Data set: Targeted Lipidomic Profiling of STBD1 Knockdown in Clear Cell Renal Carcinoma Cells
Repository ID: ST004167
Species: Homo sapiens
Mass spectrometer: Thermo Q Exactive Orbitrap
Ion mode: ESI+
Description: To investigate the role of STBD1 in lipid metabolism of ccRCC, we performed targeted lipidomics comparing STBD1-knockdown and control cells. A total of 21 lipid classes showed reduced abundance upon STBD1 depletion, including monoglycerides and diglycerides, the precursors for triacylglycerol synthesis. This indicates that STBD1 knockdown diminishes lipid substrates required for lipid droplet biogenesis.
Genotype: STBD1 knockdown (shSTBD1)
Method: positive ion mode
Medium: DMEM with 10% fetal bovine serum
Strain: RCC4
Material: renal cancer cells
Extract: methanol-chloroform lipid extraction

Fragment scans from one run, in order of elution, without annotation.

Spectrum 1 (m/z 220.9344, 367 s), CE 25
#MZ,I
81.0706,6
90.9773,100

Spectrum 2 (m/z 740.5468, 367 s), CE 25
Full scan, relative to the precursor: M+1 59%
#MZ,I
88.1127,100
107.1109,6
134.0776,6
203.8262,7

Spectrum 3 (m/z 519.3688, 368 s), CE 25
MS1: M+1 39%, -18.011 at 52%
#MZ,I
95.0860,81
129.0549,100
255.2890,71
266.7233,69
339.2549,74

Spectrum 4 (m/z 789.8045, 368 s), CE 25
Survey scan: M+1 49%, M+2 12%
#MZ,I
184.0735,18
207.1601,8
208.1440,10
217.8458,7
486.5483,7
565.6438,15
715.7180,9
789.8060,100

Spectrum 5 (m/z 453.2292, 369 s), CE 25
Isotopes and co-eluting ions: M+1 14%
#MZ,I
102.1283,100
180.1948,3
326.9155,3
394.2430,3

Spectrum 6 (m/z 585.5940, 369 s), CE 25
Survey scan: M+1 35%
#MZ,I
109.9113,6
133.9905,5
253.7759,5
256.2637,91
284.2948,100
290.2740,6
312.3257,31

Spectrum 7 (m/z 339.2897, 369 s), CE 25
#MZ,I
83.0862,55
95.0861,49
96.0481,26
97.1018,28
135.1165,43
270.9797,29
304.3091,44
322.3181,38
339.2889,100

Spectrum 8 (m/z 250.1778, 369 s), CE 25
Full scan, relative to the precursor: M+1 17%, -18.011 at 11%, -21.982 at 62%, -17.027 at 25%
#MZ,I
81.8826,6
142.9924,7
161.8827,7
250.1779,100

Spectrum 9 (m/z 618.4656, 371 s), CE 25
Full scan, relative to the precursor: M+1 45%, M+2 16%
#MZ,I
91.0582,10
102.1283,100
267.1823,11

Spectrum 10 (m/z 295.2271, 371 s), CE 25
#MZ,I
90.9776,78
164.9206,99
203.1441,49
266.8924,98
277.2169,68
295.2264,100

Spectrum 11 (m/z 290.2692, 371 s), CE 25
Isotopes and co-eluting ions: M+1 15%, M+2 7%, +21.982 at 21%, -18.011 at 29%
#MZ,I
90.9774,12
122.0813,6
238.1809,5
242.2477,18
286.8175,6
290.2677,100

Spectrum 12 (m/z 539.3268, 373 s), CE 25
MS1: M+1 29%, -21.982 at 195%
#MZ,I
99.0082,17
441.2202,20
497.2800,100
521.4529,20
539.3261,51

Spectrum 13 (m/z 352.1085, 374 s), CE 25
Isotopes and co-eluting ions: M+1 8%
#MZ,I
83.1823,3
97.4813,5
102.1283,100
102.6070,2
214.8512,3

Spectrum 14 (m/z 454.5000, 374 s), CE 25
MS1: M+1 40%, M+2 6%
#MZ,I
91.9323,4
102.1285,8
103.1317,12
154.8920,4
278.0274,4
454.4984,100

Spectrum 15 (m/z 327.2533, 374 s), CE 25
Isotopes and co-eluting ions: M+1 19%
#MZ,I
89.0604,35
95.0863,37
97.1019,22
109.1021,27
127.1122,29
133.0859,31
140.9225,19
147.9230,21
161.1329,21
282.7838,24
327.2524,100

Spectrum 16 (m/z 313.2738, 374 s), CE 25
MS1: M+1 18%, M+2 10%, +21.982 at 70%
#MZ,I
76.9214,41
80.9317,43
81.0706,50
109.1020,67
199.9285,42
202.9592,43
239.8344,46
313.2731,100

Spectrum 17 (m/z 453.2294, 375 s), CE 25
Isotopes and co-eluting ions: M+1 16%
#MZ,I
102.1283,100
165.8444,3
273.7583,3

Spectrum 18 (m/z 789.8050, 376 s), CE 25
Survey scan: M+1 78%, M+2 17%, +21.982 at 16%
#MZ,I
132.0387,7
137.8263,7
184.0738,32
207.1606,14
208.1445,10
227.0768,7
325.2741,9
389.4181,8
565.6379,21
789.8038,100

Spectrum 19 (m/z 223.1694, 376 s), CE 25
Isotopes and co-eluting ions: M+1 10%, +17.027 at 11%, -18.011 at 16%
#MZ,I
110.0904,42
146.9231,45
164.9312,100
187.1491,52
223.1691,100

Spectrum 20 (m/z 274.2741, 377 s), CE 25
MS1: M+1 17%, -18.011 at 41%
#MZ,I
88.0759,2
274.2742,100

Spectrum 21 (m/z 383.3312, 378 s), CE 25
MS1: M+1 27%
#MZ,I
97.4778,10
97.4846,23
98.2398,6
168.9925,6
383.3300,100

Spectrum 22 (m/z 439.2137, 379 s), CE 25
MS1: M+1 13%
#MZ,I
88.1127,38
102.1283,100
257.8313,7

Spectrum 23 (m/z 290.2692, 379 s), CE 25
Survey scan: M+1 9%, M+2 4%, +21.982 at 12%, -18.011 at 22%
#MZ,I
83.9671,5
234.9201,6
242.2470,13
290.2680,100

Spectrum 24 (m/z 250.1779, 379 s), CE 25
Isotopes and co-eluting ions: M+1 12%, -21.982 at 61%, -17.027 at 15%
#MZ,I
83.0425,6
108.8640,6
138.8732,6
155.9027,6
241.9871,10
250.1783,100

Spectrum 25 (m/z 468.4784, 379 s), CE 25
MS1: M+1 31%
#MZ,I
87.1181,22
89.0602,38
133.0860,41
184.2061,68
212.2372,44
240.2782,31
244.2888,23
283.1750,36
283.2621,29
311.2946,55
468.4769,100

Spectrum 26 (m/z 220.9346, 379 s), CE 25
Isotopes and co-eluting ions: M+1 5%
#MZ,I
75.6276,5
75.6369,6
77.1292,5
83.3902,5
86.3475,5
90.9773,100
97.4840,15
103.7488,6
130.3939,6
214.5175,7
216.7433,6

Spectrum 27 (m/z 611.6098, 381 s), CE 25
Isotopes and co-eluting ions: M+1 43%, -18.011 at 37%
#MZ,I
100.9433,11
256.2638,100
338.3422,62
490.3833,14

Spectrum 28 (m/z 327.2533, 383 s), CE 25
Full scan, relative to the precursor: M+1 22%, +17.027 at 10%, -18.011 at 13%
#MZ,I
81.0707,31
83.0863,40
87.9008,24
89.0604,42
92.0239,26
95.0864,36
109.1017,51
127.1126,61
137.9772,28
301.9527,25
327.2522,100

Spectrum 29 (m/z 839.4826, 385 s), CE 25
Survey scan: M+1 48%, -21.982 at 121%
#MZ,I
79.1114,4
127.8440,4
145.1900,4
463.2179,5
509.2022,15
527.2144,10
579.2073,15
839.4808,100

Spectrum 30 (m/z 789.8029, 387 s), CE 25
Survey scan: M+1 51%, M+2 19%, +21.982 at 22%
#MZ,I
184.0735,29
186.0034,9
207.1608,15
469.7519,8
517.8335,8
565.6398,15
715.7344,10
747.8928,11
789.8025,100
